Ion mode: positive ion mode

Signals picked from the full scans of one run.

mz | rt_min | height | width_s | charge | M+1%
154.995 | 11.00 | 2.1e1 | 5 | - | -
111.518 | 11.00 | 2.1e1 | 5 | - | -
330.130 | 11.00 | 1.8e1 | 4 | - | -
143.958 | 11.03 | 2.5e1 | 3 | - | -
259.211 | 11.04 | 1.9e1 | 7 | - | -
494.323 | 11.10 | 2.9e1 | 10 | - | -
111.984 | 11.10 | 1.7e1 | 11 | - | -
112.517 | 11.10 | 1.5e1 | 18 | - | -
334.251 | 11.11 | 7.1e1 | 7 | - | -
558.162 | 11.11 | 3.1e1 | 5 | - | -
140.990 | 11.11 | 1.5e1 | 4 | - | -
201.008 | 11.11 | 1.5e1 | 10 | - | -
143.957 | 11.12 | 2.1e1 | 4 | - | -
145.948 | 11.12 | 1.7e1 | 5 | - | -
128.953 | 11.13 | 3.2e1 | 3 | - | -
558.173 | 11.13 | 3.1e1 | 5 | - | -
113.017 | 11.13 | 2.0e1 | 8 | - | -
115.967 | 11.15 | 3.3e1 | 9 | - | -
130.967 | 11.17 | 3.0e1 | 14 | - | -
527.241 | 11.18 | 3.8e1 | 6 | - | -
559.175 | 11.18 | 3.2e1 | 8 | - | -
111.523 | 11.20 | 2.7e1 | 4 | - | -
143.963 | 11.20 | 2.6e1 | 6 | - | -
291.197 | 11.25 | 3.8e1 | 4 | - | -
338.283 | 11.25 | 2.2e1 | 5 | - | -
112.519 | 11.26 | 1.8e1 | 9 | - | -
287.131 | 11.27 | 1.6e1 | 5 | - | -
632.203 | 11.28 | 3.1e1 | 6 | - | -
140.999 | 11.28 | 1.5e1 | 4 | - | -
182.982 | 11.29 | 2.6e1 | 5 | - | -
542.312 | 11.29 | 2.3e1 | 4 | - | -
537.307 | 11.30 | 3.9e1 | 4 | - | -
261.220 | 11.30 | 3.7e1 | 5 | - | -
241.886 | 11.30 | 2.5e1 | 5 | - | -
412.216 | 11.31 | 3.4e1 | 4 | - | -
287.626 | 11.31 | 3.1e1 | 10 | - | -
184.985 | 11.31 | 2.8e1 | 9 | - | -
596.313 | 11.31 | 2.5e1 | 7 | - | -
452.244 | 11.31 | 5.6e1 | 6 | 1 | 25
111.520 | 11.31 | 2.7e1 | 14 | - | -
288.634 | 11.31 | 2.6e1 | 5 | - | -
498.309 | 11.31 | 1.7e1 | 6 | 1 | 41
545.791 | 11.31 | 1.5e1 | 4 | - | -
636.209 | 11.32 | 2.2e1 | 4 | - | -
537.301 | 11.34 | 5.7e1 | 4 | 1 | 45
632.189 | 11.34 | 3.6e1 | 8 | - | -
696.420 | 11.34 | 2.1e1 | 9 | - | -
635.201 | 11.35 | 6.2e1 | 12 | - | -
354.275 | 11.35 | 5.0e1 | 11 | - | -
561.271 | 11.35 | 4.5e1 | 11 | - | -
140.995 | 11.35 | 2.2e1 | 13 | - | -
186.966 | 11.36 | 3.1e1 | 3 | - | -
636.219 | 11.36 | 2.3e1 | 4 | - | -
633.204 | 11.37 | 5.5e1 | 14 | 1 | 48
128.952 | 11.37 | 3.1e1 | 13 | - | -
263.238 | 11.37 | 1.7e1 | 4 | - | -
497.316 | 11.38 | 6.5e1 | 8 | - | -
139.989 | 11.38 | 3.7e1 | 11 | - | -
467.124 | 11.39 | 1.9e1 | 4 | - | -
560.383 | 11.40 | 6.3e1 | 4 | - | -
532.349 | 11.40 | 4.3e1 | 9 | - | -
139.993 | 11.40 | 3.2e1 | 7 | - | -
115.967 | 11.40 | 3.1e1 | 13 | - | -
546.364 | 11.41 | 4.5e1 | 4 | - | -
538.297 | 11.41 | 3.7e1 | 3 | - | -
506.265 | 11.42 | 2.4e1 | 6 | - | -
337.280 | 11.42 | 5.8e1 | 5 | - | -
482.325 | 11.43 | 6.1e1 | 10 | 1 | 23
143.963 | 11.43 | 2.1e1 | 10 | - | -
130.966 | 11.43 | 2.0e1 | 6 | - | -
336.265 | 11.44 | 4.2e1 | 7 | - | -
489.257 | 11.45 | 4.3e1 | 3 | - | -
701.383 | 11.45 | 2.5e1 | 3 | - | -
370.168 | 11.45 | 2.2e1 | 3 | - | -
410.190 | 11.45 | 2.1e1 | 5 | - | -
241.201 | 11.46 | 1.9e1 | 6 | - | -
112.517 | 11.47 | 1.9e1 | 17 | - | -
526.761 | 11.47 | 1.7e1 | 6 | - | -
412.210 | 11.47 | 4.9e1 | 3 | - | -
500.274 | 11.47 | 2.4e1 | 5 | - | -
956.602 | 11.47 | 2.3e1 | 4 | - | -
229.052 | 11.48 | 3.7e1 | 8 | - | -
955.583 | 11.48 | 3.4e1 | 6 | - | -
526.273 | 11.48 | 3.1e1 | 5 | - | -
186.958 | 11.48 | 2.6e1 | 4 | - | -
473.155 | 11.48 | 2.0e1 | 4 | - | -
240.099 | 11.48 | 1.9e1 | 5 | - | -
556.192 | 11.48 | 1.5e1 | 5 | - | -
998.630 | 11.49 | 2.9e1 | 5 | - | -
1063.443 | 11.49 | 2.1e1 | 11 | - | -
1009.504 | 11.50 | 5.1e1 | 8 | - | -
559.182 | 11.50 | 4.5e1 | 7 | - | -
140.996 | 11.50 | 1.9e1 | 6 | - | -
560.184 | 11.51 | 3.3e1 | 11 | - | -
287.136 | 11.51 | 2.4e1 | 4 | - | -
546.796 | 11.51 | 1.8e1 | 4 | - | -
527.244 | 11.52 | 7.3e1 | 6 | - | -
997.629 | 11.52 | 5.6e1 | 6 | - | -
1012.517 | 11.52 | 2.6e1 | 4 | - | -
567.724 | 11.52 | 1.7e1 | 3 | - | -
